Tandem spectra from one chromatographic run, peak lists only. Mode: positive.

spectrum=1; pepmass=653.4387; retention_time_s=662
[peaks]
m/z=226.9536 | I=11; m/z=337.1069 | I=100; m/z=338.1098 | I=23; m/z=648.7797 | I=4; m/z=649.1184 | I=6; m/z=649.4513 | I=10; m/z=649.7852 | I=27; m/z=650.1165 | I=18;
m/z=650.4551 | I=6; m/z=653.4437 | I=5

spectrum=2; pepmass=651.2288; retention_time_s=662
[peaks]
m/z=648.1130 | I=89; m/z=648.4471 | I=100; m/z=648.7817 | I=65; m/z=649.1164 | I=31; m/z=649.4504 | I=11

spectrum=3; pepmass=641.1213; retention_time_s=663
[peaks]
m/z=351.2271 | I=50; m/z=380.2486 | I=75; m/z=389.2522 | I=67; m/z=409.2704 | I=100; m/z=438.2907 | I=70; m/z=447.2957 | I=60; m/z=467.3136 | I=80; m/z=496.3335 | I=79;
m/z=638.4446 | I=82; m/z=638.9552 | I=52

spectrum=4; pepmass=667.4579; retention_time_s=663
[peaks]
m/z=226.9521 | I=3; m/z=648.1138 | I=100; m/z=648.4475 | I=93; m/z=648.7822 | I=51; m/z=649.1159 | I=18; m/z=649.4494 | I=5; m/z=664.4716 | I=3; m/z=667.4587 | I=18

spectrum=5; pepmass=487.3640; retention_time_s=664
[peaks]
m/z=90.9765 | I=8; m/z=129.9897 | I=5; m/z=158.9659 | I=11; m/z=216.9225 | I=6; m/z=217.0843 | I=3; m/z=226.9542 | I=6; m/z=485.2967 | I=3; m/z=485.3465 | I=10;
m/z=487.3643 | I=100

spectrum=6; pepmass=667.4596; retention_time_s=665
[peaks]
m/z=226.9522 | I=4; m/z=648.1130 | I=96; m/z=648.4473 | I=100; m/z=648.7823 | I=50; m/z=649.1144 | I=20; m/z=649.4500 | I=7; m/z=664.4758 | I=4; m/z=667.4578 | I=38

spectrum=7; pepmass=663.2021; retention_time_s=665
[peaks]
m/z=158.9661 | I=15; m/z=226.9543 | I=27; m/z=447.2928 | I=17; m/z=563.3845 | I=16; m/z=648.1133 | I=18; m/z=648.4458 | I=16; m/z=660.4637 | I=56; m/z=660.9665 | I=48;
m/z=661.4679 | I=23; m/z=663.2015 | I=100

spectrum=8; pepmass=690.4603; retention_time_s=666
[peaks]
m/z=226.9534 | I=35; m/z=648.1114 | I=100; m/z=648.4439 | I=90; m/z=648.7797 | I=60; m/z=666.7876 | I=35; m/z=667.1226 | I=35; m/z=667.4617 | I=71; m/z=667.7917 | I=69;
m/z=668.1246 | I=43; m/z=668.4667 | I=23

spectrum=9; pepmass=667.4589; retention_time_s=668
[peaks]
m/z=158.9668 | I=2; m/z=226.9511 | I=3; m/z=648.1128 | I=37; m/z=648.4470 | I=38; m/z=648.7824 | I=21; m/z=649.1156 | I=9; m/z=649.4551 | I=2; m/z=664.4664 | I=2;
m/z=665.4602 | I=1; m/z=667.4600 | I=100

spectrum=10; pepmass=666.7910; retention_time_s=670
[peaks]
m/z=226.9535 | I=11; m/z=648.1139 | I=67; m/z=648.4474 | I=60; m/z=648.7809 | I=34; m/z=663.2040 | I=17; m/z=663.4575 | I=35; m/z=663.7055 | I=13; m/z=663.9548 | I=9;
m/z=664.4754 | I=11; m/z=666.7883 | I=100

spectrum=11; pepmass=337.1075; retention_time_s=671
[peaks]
m/z=335.1857 | I=14; m/z=337.1073 | I=100

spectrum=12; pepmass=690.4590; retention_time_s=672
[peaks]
m/z=226.9533 | I=5; m/z=648.1174 | I=3; m/z=666.7885 | I=9; m/z=667.1205 | I=7; m/z=667.4617 | I=97; m/z=667.7970 | I=100; m/z=668.1301 | I=65; m/z=668.4651 | I=33;
m/z=668.7985 | I=12; m/z=669.1275 | I=4

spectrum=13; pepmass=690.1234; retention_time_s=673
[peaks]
m/z=226.9531 | I=2; m/z=666.7912 | I=4; m/z=667.1204 | I=4; m/z=667.4611 | I=87; m/z=667.7960 | I=100; m/z=668.1311 | I=68; m/z=668.4644 | I=34; m/z=668.7995 | I=13;
m/z=669.1357 | I=4; m/z=674.2088 | I=2

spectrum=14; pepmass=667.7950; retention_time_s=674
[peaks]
m/z=648.1134 | I=1; m/z=648.4436 | I=1; m/z=667.7948 | I=100

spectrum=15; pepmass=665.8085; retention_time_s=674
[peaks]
m/z=226.9534 | I=22; m/z=389.2532 | I=14; m/z=409.2698 | I=14; m/z=438.2906 | I=18; m/z=648.1108 | I=20; m/z=662.9518 | I=56; m/z=663.2007 | I=78; m/z=663.4567 | I=100;
m/z=663.7029 | I=35; m/z=663.9495 | I=14

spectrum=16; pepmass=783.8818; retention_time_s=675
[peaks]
m/z=226.9532 | I=6; m/z=764.1984 | I=82; m/z=764.5336 | I=99; m/z=764.8673 | I=57; m/z=765.2019 | I=29; m/z=765.5367 | I=12; m/z=780.2797 | I=4; m/z=780.5317 | I=5;
m/z=780.7904 | I=4; m/z=783.8817 | I=100

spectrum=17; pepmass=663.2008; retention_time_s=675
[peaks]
m/z=380.2488 | I=46; m/z=389.2538 | I=48; m/z=409.2700 | I=60; m/z=438.2920 | I=64; m/z=447.2944 | I=51; m/z=467.3138 | I=59; m/z=467.8146 | I=37; m/z=496.3320 | I=43;
m/z=525.3528 | I=36; m/z=663.2026 | I=100

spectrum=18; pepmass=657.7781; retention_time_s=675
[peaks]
m/z=117.0931 | I=28; m/z=380.2491 | I=61; m/z=389.2532 | I=38; m/z=409.2705 | I=64; m/z=438.2894 | I=63; m/z=447.2940 | I=32; m/z=467.3122 | I=77; m/z=496.3349 | I=45;
m/z=525.3513 | I=37; m/z=657.7822 | I=100

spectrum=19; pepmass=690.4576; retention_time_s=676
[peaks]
m/z=667.1246 | I=2; m/z=667.4606 | I=93; m/z=667.7950 | I=100; m/z=668.1294 | I=68; m/z=668.4634 | I=30; m/z=668.7988 | I=12; m/z=669.1321 | I=3

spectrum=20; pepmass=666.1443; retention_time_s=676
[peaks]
m/z=226.9525 | I=22; m/z=438.2928 | I=21; m/z=447.2951 | I=17; m/z=621.4220 | I=20; m/z=662.9484 | I=58; m/z=663.2029 | I=100; m/z=663.4552 | I=97; m/z=663.7041 | I=47;
m/z=663.9498 | I=23; m/z=664.4730 | I=21

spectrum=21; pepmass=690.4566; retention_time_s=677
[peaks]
m/z=667.4608 | I=95; m/z=667.7953 | I=100; m/z=668.1296 | I=68; m/z=668.4640 | I=33; m/z=668.7994 | I=11; m/z=669.1352 | I=4; m/z=686.8105 | I=2

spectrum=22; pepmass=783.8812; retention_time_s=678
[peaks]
m/z=226.9537 | I=5; m/z=764.1973 | I=37; m/z=764.5314 | I=35; m/z=764.8674 | I=25; m/z=765.1980 | I=10; m/z=765.5335 | I=5; m/z=780.2734 | I=4; m/z=780.5309 | I=3;
m/z=780.7802 | I=2; m/z=783.8810 | I=100

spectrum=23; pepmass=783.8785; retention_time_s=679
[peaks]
m/z=226.9526 | I=4; m/z=667.7946 | I=3; m/z=764.1979 | I=26; m/z=764.5314 | I=32; m/z=764.8668 | I=18; m/z=765.1977 | I=10; m/z=765.5419 | I=4; m/z=780.5276 | I=3;
m/z=780.7745 | I=2; m/z=783.8801 | I=100

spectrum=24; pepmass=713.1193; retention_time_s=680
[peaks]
m/z=667.4609 | I=98; m/z=667.7943 | I=100; m/z=668.1300 | I=55; m/z=668.4619 | I=32; m/z=710.4775 | I=20; m/z=710.7310 | I=27; m/z=710.8151 | I=28; m/z=710.9845 | I=22;
m/z=711.1503 | I=36; m/z=711.4832 | I=36

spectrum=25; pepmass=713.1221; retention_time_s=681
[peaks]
m/z=667.4587 | I=98; m/z=667.7952 | I=100; m/z=668.1279 | I=69; m/z=668.4634 | I=31; m/z=710.4863 | I=18; m/z=710.7311 | I=30; m/z=710.8163 | I=33; m/z=710.9825 | I=27;
m/z=711.1481 | I=46; m/z=711.4816 | I=35

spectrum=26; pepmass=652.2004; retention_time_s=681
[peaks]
m/z=158.9656 | I=5; m/z=226.9522 | I=16; m/z=243.9423 | I=5; m/z=337.1064 | I=100; m/z=338.1102 | I=19; m/z=648.4513 | I=4; m/z=648.7839 | I=9; m/z=649.1171 | I=7;
m/z=649.4542 | I=5; m/z=652.1926 | I=30

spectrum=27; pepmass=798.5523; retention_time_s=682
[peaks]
m/z=158.9657 | I=4; m/z=226.9541 | I=20; m/z=667.4579 | I=4; m/z=667.7944 | I=7; m/z=780.0271 | I=5; m/z=780.2744 | I=4; m/z=780.5392 | I=4; m/z=795.5482 | I=8;
m/z=796.5493 | I=4; m/z=798.5551 | I=100

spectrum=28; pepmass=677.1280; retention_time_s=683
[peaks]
m/z=226.9543 | I=25; m/z=265.9634 | I=37; m/z=337.1065 | I=55; m/z=365.1386 | I=100; m/z=366.1412 | I=18; m/z=673.9621 | I=26; m/z=674.2086 | I=41; m/z=674.4606 | I=57;
m/z=674.7116 | I=20; m/z=677.1252 | I=85

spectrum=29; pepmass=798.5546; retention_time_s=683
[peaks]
m/z=158.9683 | I=3; m/z=226.9521 | I=15; m/z=265.9603 | I=3; m/z=667.4636 | I=4; m/z=667.7932 | I=5; m/z=780.5339 | I=5; m/z=780.7739 | I=4; m/z=795.5546 | I=8;
m/z=796.5469 | I=4; m/z=798.5560 | I=100

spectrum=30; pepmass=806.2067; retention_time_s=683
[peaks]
m/z=226.9525 | I=24; m/z=265.9615 | I=9; m/z=764.1929 | I=8; m/z=764.5272 | I=10; m/z=764.8670 | I=7; m/z=783.5456 | I=76; m/z=783.8802 | I=100; m/z=784.2141 | I=75;
m/z=784.5505 | I=43; m/z=784.8862 | I=17

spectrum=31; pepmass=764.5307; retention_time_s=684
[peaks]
m/z=101.0725 | I=3; m/z=158.9653 | I=1; m/z=216.9263 | I=2; m/z=226.9529 | I=4; m/z=354.8932 | I=1; m/z=467.3119 | I=1; m/z=667.4486 | I=1; m/z=667.8002 | I=2;
m/z=744.0052 | I=2; m/z=764.5322 | I=100

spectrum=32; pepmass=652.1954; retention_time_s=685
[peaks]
m/z=158.9656 | I=4; m/z=226.9524 | I=12; m/z=337.0526 | I=3; m/z=337.1065 | I=100; m/z=338.1092 | I=18; m/z=339.1156 | I=4; m/z=648.7792 | I=4; m/z=649.1151 | I=3;
m/z=649.4440 | I=3; m/z=652.1973 | I=28

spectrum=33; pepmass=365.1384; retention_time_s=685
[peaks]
m/z=90.9786 | I=96; m/z=158.9649 | I=64; m/z=161.0187 | I=3; m/z=226.9527 | I=23; m/z=243.0999 | I=8; m/z=365.1381 | I=100

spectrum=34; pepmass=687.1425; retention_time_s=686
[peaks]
m/z=667.4601 | I=67; m/z=667.7957 | I=67; m/z=668.1301 | I=37; m/z=668.4621 | I=14; m/z=668.7933 | I=4; m/z=685.2209 | I=2; m/z=685.4374 | I=12; m/z=687.1424 | I=100

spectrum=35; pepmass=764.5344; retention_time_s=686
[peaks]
m/z=158.9665 | I=2; m/z=216.9244 | I=2; m/z=226.9539 | I=7; m/z=352.9007 | I=1; m/z=362.9204 | I=1; m/z=525.3528 | I=1; m/z=686.8027 | I=1; m/z=747.5168 | I=1;
m/z=761.5087 | I=1; m/z=764.5316 | I=100

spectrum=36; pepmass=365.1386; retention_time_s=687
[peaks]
m/z=90.9779 | I=95; m/z=158.9659 | I=62; m/z=226.9532 | I=20; m/z=243.1010 | I=6; m/z=365.1372 | I=100

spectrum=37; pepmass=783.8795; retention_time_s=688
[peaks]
m/z=226.9519 | I=1; m/z=467.3115 | I=1; m/z=764.2001 | I=3; m/z=764.5339 | I=4; m/z=764.8654 | I=3; m/z=765.1964 | I=1; m/z=780.2697 | I=1; m/z=780.5228 | I=1;
m/z=780.7843 | I=1; m/z=783.8804 | I=100

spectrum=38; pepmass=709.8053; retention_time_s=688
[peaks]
m/z=365.1380 | I=21; m/z=667.4624 | I=18; m/z=667.7941 | I=20; m/z=686.4708 | I=18; m/z=686.8088 | I=99; m/z=687.1426 | I=100; m/z=687.4758 | I=72; m/z=687.8103 | I=32;
m/z=688.1456 | I=19; m/z=707.4938 | I=17

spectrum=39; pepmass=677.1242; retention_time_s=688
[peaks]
m/z=129.9881 | I=11; m/z=226.9528 | I=19; m/z=265.9630 | I=18; m/z=337.1073 | I=48; m/z=365.1382 | I=100; m/z=366.1390 | I=22; m/z=673.9603 | I=15; m/z=674.2098 | I=14;
m/z=674.4636 | I=14; m/z=677.1281 | I=68

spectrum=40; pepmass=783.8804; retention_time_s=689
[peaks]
m/z=226.9526 | I=2; m/z=438.2903 | I=1; m/z=764.2011 | I=3; m/z=764.5339 | I=3; m/z=764.8680 | I=2; m/z=765.2010 | I=1; m/z=769.5211 | I=1; m/z=780.2752 | I=1;
m/z=780.5286 | I=1; m/z=783.8803 | I=100

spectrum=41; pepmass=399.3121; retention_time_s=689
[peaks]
m/z=129.9884 | I=10; m/z=158.9680 | I=3; m/z=396.4597 | I=7; m/z=397.4591 | I=4; m/z=399.3106 | I=100

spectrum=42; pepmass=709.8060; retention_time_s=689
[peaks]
m/z=365.1385 | I=16; m/z=667.4604 | I=8; m/z=686.1342 | I=9; m/z=686.4678 | I=10; m/z=686.8073 | I=93; m/z=687.1417 | I=100; m/z=687.4766 | I=65; m/z=687.8106 | I=36;
m/z=688.1463 | I=9; m/z=707.4944 | I=9

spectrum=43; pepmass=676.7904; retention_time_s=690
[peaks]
m/z=226.9536 | I=22; m/z=265.9646 | I=21; m/z=337.1072 | I=42; m/z=365.1379 | I=100; m/z=366.1425 | I=14; m/z=438.2919 | I=11; m/z=673.9480 | I=10; m/z=674.2058 | I=13;
m/z=674.4600 | I=10; m/z=676.7922 | I=46

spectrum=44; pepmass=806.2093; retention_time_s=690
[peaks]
m/z=226.9524 | I=13; m/z=265.9635 | I=6; m/z=362.9263 | I=3; m/z=764.5330 | I=2; m/z=783.5441 | I=77; m/z=783.8804 | I=100; m/z=784.2133 | I=80; m/z=784.5504 | I=42;
m/z=784.8813 | I=15; m/z=785.2201 | I=4

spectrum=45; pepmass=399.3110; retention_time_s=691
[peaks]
m/z=90.9769 | I=3; m/z=129.9871 | I=8; m/z=396.4582 | I=5; m/z=397.2925 | I=3; m/z=397.3208 | I=3; m/z=397.4629 | I=3; m/z=399.3107 | I=100

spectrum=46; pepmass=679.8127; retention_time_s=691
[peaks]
m/z=337.1068 | I=52; m/z=365.1383 | I=100; m/z=366.1412 | I=19; m/z=380.2502 | I=11; m/z=409.2736 | I=13; m/z=438.2905 | I=10; m/z=676.7925 | I=45; m/z=677.1258 | I=43;
m/z=677.4598 | I=35; m/z=677.7935 | I=13

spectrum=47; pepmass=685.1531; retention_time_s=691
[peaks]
m/z=409.2688 | I=20; m/z=438.2925 | I=24; m/z=447.2933 | I=27; m/z=467.3131 | I=36; m/z=505.3428 | I=24; m/z=563.3785 | I=19; m/z=667.4603 | I=100; m/z=667.7963 | I=72;
m/z=668.1317 | I=22; m/z=679.4637 | I=22

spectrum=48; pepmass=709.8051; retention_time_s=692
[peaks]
m/z=365.1387 | I=9; m/z=686.1387 | I=4; m/z=686.8076 | I=90; m/z=687.1413 | I=100; m/z=687.4758 | I=70; m/z=687.8107 | I=33; m/z=688.1439 | I=12; m/z=688.4811 | I=5;
m/z=707.4891 | I=5

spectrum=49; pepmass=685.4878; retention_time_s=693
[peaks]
m/z=380.2486 | I=37; m/z=389.2501 | I=40; m/z=409.2694 | I=45; m/z=438.2905 | I=60; m/z=467.3138 | I=37; m/z=505.3362 | I=37; m/z=667.4582 | I=100; m/z=667.7934 | I=87;
m/z=668.1292 | I=36; m/z=679.4700 | I=35

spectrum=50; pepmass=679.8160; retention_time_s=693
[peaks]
m/z=337.1068 | I=46; m/z=365.1385 | I=100; m/z=366.1415 | I=20; m/z=438.2920 | I=14; m/z=467.3128 | I=14; m/z=676.7929 | I=18; m/z=677.1269 | I=25; m/z=677.4608 | I=30;
m/z=677.7107 | I=14; m/z=677.9627 | I=14

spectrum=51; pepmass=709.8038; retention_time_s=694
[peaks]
m/z=365.1378 | I=6; m/z=686.8076 | I=91; m/z=687.1423 | I=100; m/z=687.4765 | I=65; m/z=687.8118 | I=33; m/z=688.1456 | I=12; m/z=688.4797 | I=3; m/z=707.4952 | I=5

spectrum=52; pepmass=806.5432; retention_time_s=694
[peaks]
m/z=226.9523 | I=10; m/z=265.9629 | I=3; m/z=686.8089 | I=3; m/z=783.5450 | I=89; m/z=783.8796 | I=100; m/z=784.2133 | I=70; m/z=784.5486 | I=38; m/z=784.8806 | I=14;
m/z=785.2188 | I=6; m/z=802.8967 | I=3

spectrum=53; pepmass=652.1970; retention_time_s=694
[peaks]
m/z=158.9658 | I=4; m/z=226.9537 | I=9; m/z=337.1070 | I=100; m/z=338.1109 | I=22; m/z=339.1122 | I=3; m/z=649.4457 | I=2; m/z=652.1938 | I=14

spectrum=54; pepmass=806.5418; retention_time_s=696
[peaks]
m/z=226.9527 | I=10; m/z=783.5447 | I=94; m/z=783.8793 | I=100; m/z=784.2148 | I=67; m/z=784.5493 | I=33; m/z=784.8816 | I=18; m/z=785.2126 | I=7; m/z=785.5537 | I=3;
m/z=802.8912 | I=3; m/z=803.2275 | I=4

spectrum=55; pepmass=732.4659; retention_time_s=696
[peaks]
m/z=158.9657 | I=4; m/z=226.9531 | I=19; m/z=686.8079 | I=93; m/z=687.1407 | I=100; m/z=687.4770 | I=58; m/z=687.8120 | I=29; m/z=688.1418 | I=15; m/z=730.1598 | I=20;
m/z=730.4995 | I=30; m/z=730.8309 | I=19

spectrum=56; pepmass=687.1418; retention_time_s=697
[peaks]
m/z=686.1326 | I=1; m/z=686.4740 | I=1; m/z=686.8071 | I=92; m/z=687.1415 | I=100; m/z=687.3442 | I=1; m/z=687.4760 | I=69

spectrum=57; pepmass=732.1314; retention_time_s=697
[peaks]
m/z=226.9535 | I=15; m/z=686.8063 | I=85; m/z=687.1429 | I=100; m/z=687.4770 | I=84; m/z=687.8121 | I=43; m/z=688.1420 | I=10; m/z=705.8158 | I=7; m/z=706.4913 | I=7;
m/z=730.1643 | I=20; m/z=730.4978 | I=32

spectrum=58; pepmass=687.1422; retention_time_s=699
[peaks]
m/z=686.4741 | I=1; m/z=686.8073 | I=92; m/z=687.0044 | I=1; m/z=687.1419 | I=100; m/z=687.4763 | I=68

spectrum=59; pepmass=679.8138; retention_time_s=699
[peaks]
m/z=337.1068 | I=42; m/z=365.1383 | I=100; m/z=366.1437 | I=19; m/z=380.2488 | I=17; m/z=409.2679 | I=24; m/z=438.2907 | I=20; m/z=447.2968 | I=15; m/z=467.3114 | I=23;
m/z=677.7099 | I=23; m/z=677.9650 | I=24

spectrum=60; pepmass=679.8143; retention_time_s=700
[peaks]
m/z=337.1066 | I=57; m/z=365.1376 | I=100; m/z=380.2461 | I=18; m/z=409.2678 | I=22; m/z=438.2921 | I=22; m/z=467.3111 | I=26; m/z=496.3324 | I=18; m/z=677.4624 | I=24;
m/z=677.7139 | I=30; m/z=677.9645 | I=26

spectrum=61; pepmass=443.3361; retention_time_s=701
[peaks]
m/z=90.9777 | I=3; m/z=129.9875 | I=4; m/z=179.0688 | I=3; m/z=315.1052 | I=3; m/z=389.1773 | I=4; m/z=441.3126 | I=5; m/z=443.3362 | I=100

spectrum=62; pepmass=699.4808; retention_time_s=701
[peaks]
m/z=90.9783 | I=9; m/z=158.9645 | I=24; m/z=226.9529 | I=100; m/z=362.9277 | I=20; m/z=696.1408 | I=55; m/z=696.4747 | I=73; m/z=696.8068 | I=43; m/z=697.1415 | I=18;
m/z=697.4736 | I=7; m/z=699.4786 | I=21

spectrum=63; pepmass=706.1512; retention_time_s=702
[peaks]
m/z=158.9658 | I=5; m/z=226.9526 | I=19; m/z=365.1354 | I=5; m/z=686.8075 | I=99; m/z=687.1420 | I=100; m/z=687.4767 | I=60; m/z=687.8115 | I=27; m/z=688.1457 | I=10;
m/z=688.4733 | I=4; m/z=706.1555 | I=22

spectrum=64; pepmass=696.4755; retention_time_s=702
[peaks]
m/z=90.9775 | I=8; m/z=158.9663 | I=12; m/z=216.9231 | I=9; m/z=226.9536 | I=25; m/z=677.4679 | I=17; m/z=677.7095 | I=22; m/z=677.9619 | I=13; m/z=678.2135 | I=11;
m/z=693.4812 | I=8; m/z=696.4735 | I=100

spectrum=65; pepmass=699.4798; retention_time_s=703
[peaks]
m/z=158.9643 | I=23; m/z=226.9528 | I=100; m/z=362.9304 | I=16; m/z=695.9840 | I=6; m/z=696.1381 | I=43; m/z=696.4745 | I=73; m/z=696.8099 | I=44; m/z=697.1428 | I=19;
m/z=697.4731 | I=7; m/z=699.4721 | I=23

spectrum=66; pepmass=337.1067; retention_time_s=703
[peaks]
m/z=335.1840 | I=11; m/z=337.1075 | I=100

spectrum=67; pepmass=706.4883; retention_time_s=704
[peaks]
m/z=158.9656 | I=4; m/z=226.9532 | I=14; m/z=365.1385 | I=7; m/z=686.8068 | I=95; m/z=687.1430 | I=100; m/z=687.4757 | I=57; m/z=687.8110 | I=23; m/z=688.1453 | I=8;
m/z=688.7169 | I=3; m/z=706.4891 | I=53

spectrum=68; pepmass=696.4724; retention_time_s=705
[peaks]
m/z=158.9646 | I=10; m/z=226.9527 | I=20; m/z=677.4651 | I=16; m/z=677.7076 | I=19; m/z=677.9638 | I=24; m/z=678.2120 | I=14; m/z=679.4688 | I=7; m/z=692.9801 | I=7;
m/z=693.4818 | I=9; m/z=696.4719 | I=100

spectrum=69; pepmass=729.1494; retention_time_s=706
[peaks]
m/z=686.8066 | I=71; m/z=687.1439 | I=68; m/z=687.4791 | I=39; m/z=687.8088 | I=24; m/z=705.4888 | I=18; m/z=705.8209 | I=26; m/z=706.1558 | I=100; m/z=706.4891 | I=100;
m/z=706.8237 | I=72; m/z=707.1591 | I=31

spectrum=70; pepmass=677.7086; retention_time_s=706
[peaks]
m/z=158.9656 | I=7; m/z=226.9524 | I=8; m/z=337.1068 | I=44; m/z=338.1102 | I=7; m/z=365.1383 | I=100; m/z=366.1410 | I=16; m/z=409.2692 | I=8; m/z=438.2866 | I=10;
m/z=467.3119 | I=10; m/z=677.7090 | I=32

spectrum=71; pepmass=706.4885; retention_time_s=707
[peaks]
m/z=158.9653 | I=4; m/z=226.9527 | I=13; m/z=365.1387 | I=5; m/z=686.8076 | I=56; m/z=687.1426 | I=57; m/z=687.4753 | I=31; m/z=687.8111 | I=13; m/z=688.1450 | I=5;
m/z=688.4750 | I=2; m/z=706.4896 | I=100

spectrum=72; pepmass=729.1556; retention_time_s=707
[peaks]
m/z=686.8058 | I=41; m/z=687.1409 | I=38; m/z=687.4748 | I=20; m/z=705.4803 | I=15; m/z=705.8195 | I=17; m/z=706.1558 | I=100; m/z=706.4883 | I=96; m/z=706.8237 | I=60;
m/z=707.1590 | I=29; m/z=707.4931 | I=15

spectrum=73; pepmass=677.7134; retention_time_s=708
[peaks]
m/z=226.9548 | I=9; m/z=265.9637 | I=8; m/z=337.1055 | I=46; m/z=338.1095 | I=11; m/z=365.1379 | I=100; m/z=366.1406 | I=19; m/z=409.2733 | I=6; m/z=438.2930 | I=8;
m/z=467.3113 | I=7; m/z=677.7135 | I=44

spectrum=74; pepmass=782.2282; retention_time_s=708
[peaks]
m/z=226.9514 | I=100; m/z=447.2951 | I=46; m/z=467.3082 | I=75; m/z=496.3377 | I=43; m/z=496.8365 | I=43; m/z=778.5313 | I=45; m/z=778.8679 | I=52; m/z=780.0256 | I=46;
m/z=780.2663 | I=44; m/z=780.5229 | I=75

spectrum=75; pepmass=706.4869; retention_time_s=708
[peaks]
m/z=158.9650 | I=2; m/z=226.9527 | I=7; m/z=365.1374 | I=3; m/z=686.8066 | I=22; m/z=687.1412 | I=23; m/z=687.4761 | I=13; m/z=687.8101 | I=5; m/z=688.1422 | I=2;
m/z=688.4723 | I=2; m/z=706.4891 | I=100

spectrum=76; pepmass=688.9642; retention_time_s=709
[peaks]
m/z=686.8070 | I=86; m/z=687.1417 | I=100

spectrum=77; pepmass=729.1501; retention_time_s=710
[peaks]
m/z=686.8034 | I=6; m/z=687.1424 | I=8; m/z=687.4725 | I=5; m/z=705.4864 | I=5; m/z=706.1537 | I=92; m/z=706.4886 | I=100; m/z=706.8229 | I=62; m/z=707.1559 | I=26;
m/z=707.4911 | I=11; m/z=707.8246 | I=5

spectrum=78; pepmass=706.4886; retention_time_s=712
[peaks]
m/z=158.9650 | I=1; m/z=226.9523 | I=3; m/z=365.1373 | I=1; m/z=686.8076 | I=4; m/z=687.1413 | I=5; m/z=687.4760 | I=2; m/z=687.8136 | I=1; m/z=688.4633 | I=1;
m/z=688.7169 | I=1; m/z=706.4884 | I=100

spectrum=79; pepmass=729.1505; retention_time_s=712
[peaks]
m/z=687.1389 | I=3; m/z=705.4802 | I=4; m/z=705.8167 | I=3; m/z=706.1542 | I=97; m/z=706.4883 | I=100; m/z=706.8232 | I=66; m/z=707.1577 | I=32; m/z=707.4918 | I=14;
m/z=707.8282 | I=4; m/z=725.4946 | I=6

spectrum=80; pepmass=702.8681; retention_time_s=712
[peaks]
m/z=158.9654 | I=21; m/z=226.9525 | I=100; m/z=362.9272 | I=14; m/z=438.2919 | I=15; m/z=467.3126 | I=11; m/z=688.7208 | I=11; m/z=699.4692 | I=18; m/z=699.7280 | I=29;
m/z=699.9754 | I=26; m/z=700.2266 | I=16

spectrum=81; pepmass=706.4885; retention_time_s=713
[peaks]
m/z=158.9650 | I=1; m/z=226.9521 | I=2; m/z=365.1376 | I=1; m/z=686.8082 | I=2; m/z=687.1415 | I=2; m/z=687.4752 | I=1; m/z=706.4888 | I=100

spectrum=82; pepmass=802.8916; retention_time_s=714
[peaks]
m/z=158.9646 | I=4; m/z=226.9525 | I=14; m/z=783.5438 | I=93; m/z=783.7863 | I=3; m/z=783.8787 | I=100; m/z=784.2124 | I=60; m/z=784.5459 | I=35; m/z=784.8842 | I=12;
m/z=785.2083 | I=3; m/z=802.8900 | I=50

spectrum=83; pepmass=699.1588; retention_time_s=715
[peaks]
m/z=158.9653 | I=25; m/z=226.9525 | I=100; m/z=362.9265 | I=16; m/z=380.2442 | I=10; m/z=389.2517 | I=10; m/z=409.2697 | I=17; m/z=438.2895 | I=15; m/z=447.2963 | I=10;
m/z=467.3105 | I=14; m/z=496.3351 | I=12

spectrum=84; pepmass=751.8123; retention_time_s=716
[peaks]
m/z=226.9516 | I=7; m/z=706.1553 | I=92; m/z=706.4890 | I=100; m/z=706.8237 | I=70; m/z=707.1556 | I=35; m/z=707.4932 | I=15; m/z=736.2493 | I=10; m/z=749.5062 | I=28;
m/z=749.8412 | I=27; m/z=750.1817 | I=22

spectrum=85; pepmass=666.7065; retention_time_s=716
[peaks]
m/z=90.9777 | I=10; m/z=158.9657 | I=31; m/z=226.9523 | I=76; m/z=265.9640 | I=9; m/z=362.9252 | I=8; m/z=642.1080 | I=7; m/z=642.4421 | I=8; m/z=663.4667 | I=62;
m/z=664.4731 | I=38; m/z=666.7070 | I=100

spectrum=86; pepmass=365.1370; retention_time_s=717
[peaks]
m/z=90.9779 | I=100; m/z=158.9651 | I=57; m/z=226.9520 | I=17; m/z=243.0980 | I=5; m/z=365.1369 | I=85

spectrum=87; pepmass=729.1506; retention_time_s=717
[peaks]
m/z=706.1531 | I=100; m/z=706.4884 | I=100; m/z=706.8223 | I=64; m/z=707.1566 | I=34; m/z=707.4899 | I=15; m/z=707.8260 | I=4; m/z=725.4991 | I=5; m/z=725.7515 | I=2;
m/z=725.8389 | I=4

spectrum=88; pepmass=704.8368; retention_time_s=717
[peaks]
m/z=158.9648 | I=21; m/z=226.9525 | I=100; m/z=294.9392 | I=8; m/z=362.9277 | I=19; m/z=365.1367 | I=13; m/z=409.2674 | I=7; m/z=679.4612 | I=7; m/z=688.7175 | I=9;
m/z=688.9581 | I=8; m/z=703.2250 | I=8

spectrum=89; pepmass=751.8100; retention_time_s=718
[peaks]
m/z=226.9524 | I=7; m/z=706.1531 | I=93; m/z=706.4872 | I=100; m/z=706.8214 | I=53; m/z=707.1560 | I=33; m/z=707.4913 | I=14; m/z=736.2458 | I=7; m/z=749.5083 | I=16;
m/z=749.8381 | I=20; m/z=750.1815 | I=16

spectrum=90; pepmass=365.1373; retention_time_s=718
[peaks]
m/z=90.9777 | I=100; m/z=105.0337 | I=5; m/z=158.9648 | I=74; m/z=163.0356 | I=3; m/z=226.9499 | I=16; m/z=243.1000 | I=5; m/z=365.1386 | I=86

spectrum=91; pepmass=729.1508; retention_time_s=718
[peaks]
m/z=706.1539 | I=100; m/z=706.4885 | I=100; m/z=706.8226 | I=67; m/z=707.1572 | I=32; m/z=707.4899 | I=13; m/z=707.8256 | I=5; m/z=725.4946 | I=5; m/z=725.8334 | I=4;
m/z=726.1694 | I=3

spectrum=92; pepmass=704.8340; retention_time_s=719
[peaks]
m/z=158.9648 | I=27; m/z=226.9527 | I=100; m/z=362.9274 | I=14; m/z=365.1375 | I=12; m/z=409.2687 | I=9; m/z=447.2973 | I=9; m/z=467.3078 | I=12; m/z=496.3304 | I=9;
m/z=688.7192 | I=9; m/z=688.9664 | I=11

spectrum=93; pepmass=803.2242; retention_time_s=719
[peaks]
m/z=158.9651 | I=4; m/z=226.9526 | I=15; m/z=362.9291 | I=3; m/z=706.1577 | I=4; m/z=783.5442 | I=60; m/z=783.8776 | I=72; m/z=784.2121 | I=41; m/z=784.5475 | I=23;
m/z=784.8800 | I=8; m/z=803.2268 | I=100

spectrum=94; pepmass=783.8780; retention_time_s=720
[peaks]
m/z=226.9523 | I=3; m/z=265.9659 | I=1; m/z=467.3171 | I=1; m/z=706.1561 | I=2; m/z=706.4878 | I=2; m/z=706.8207 | I=1; m/z=707.1608 | I=1; m/z=780.2748 | I=1;
m/z=780.5240 | I=1; m/z=783.8787 | I=100

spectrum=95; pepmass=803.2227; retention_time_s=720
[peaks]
m/z=226.9522 | I=17; m/z=362.9324 | I=3; m/z=706.1508 | I=3; m/z=783.5452 | I=48; m/z=783.7839 | I=3; m/z=783.8768 | I=53; m/z=784.2150 | I=37; m/z=784.5473 | I=16;
m/z=784.8767 | I=8; m/z=803.2241 | I=100

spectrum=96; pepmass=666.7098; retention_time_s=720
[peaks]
m/z=90.9785 | I=21; m/z=129.9870 | I=9; m/z=158.9665 | I=24; m/z=226.9535 | I=75; m/z=265.9651 | I=10; m/z=311.2970 | I=9; m/z=663.4680 | I=52; m/z=663.5576 | I=10;
m/z=664.4729 | I=40; m/z=666.7074 | I=100

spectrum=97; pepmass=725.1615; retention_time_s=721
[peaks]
m/z=706.1537 | I=89; m/z=706.4886 | I=100; m/z=706.8217 | I=57; m/z=707.1568 | I=28; m/z=707.4901 | I=7; m/z=725.1633 | I=9

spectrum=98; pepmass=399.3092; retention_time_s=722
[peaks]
m/z=129.9882 | I=17; m/z=399.3104 | I=100

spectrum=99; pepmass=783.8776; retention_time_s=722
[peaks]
m/z=90.9786 | I=1; m/z=158.9632 | I=1; m/z=226.9516 | I=4; m/z=706.1494 | I=2; m/z=706.4844 | I=3; m/z=706.8246 | I=1; m/z=768.1324 | I=1; m/z=781.0163 | I=1;
m/z=781.5350 | I=1; m/z=783.8773 | I=100

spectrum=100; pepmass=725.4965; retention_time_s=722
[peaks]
m/z=706.1523 | I=96; m/z=706.4874 | I=100; m/z=706.8214 | I=59; m/z=707.1573 | I=27; m/z=707.4916 | I=9; m/z=707.8261 | I=3; m/z=725.4977 | I=17

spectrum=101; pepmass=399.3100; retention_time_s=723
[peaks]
m/z=129.9874 | I=15; m/z=197.9765 | I=5; m/z=265.9604 | I=3; m/z=397.3098 | I=3; m/z=399.3102 | I=100

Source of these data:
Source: Homo sapiens
Instrument: impact
Sample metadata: method: C18 reverse phase, positive ESI, Bruker Maxis Impact; material: feces; extract: methanol-water (1:1); clinical group: healthy
Dataset: SEED Grants - - Fecal
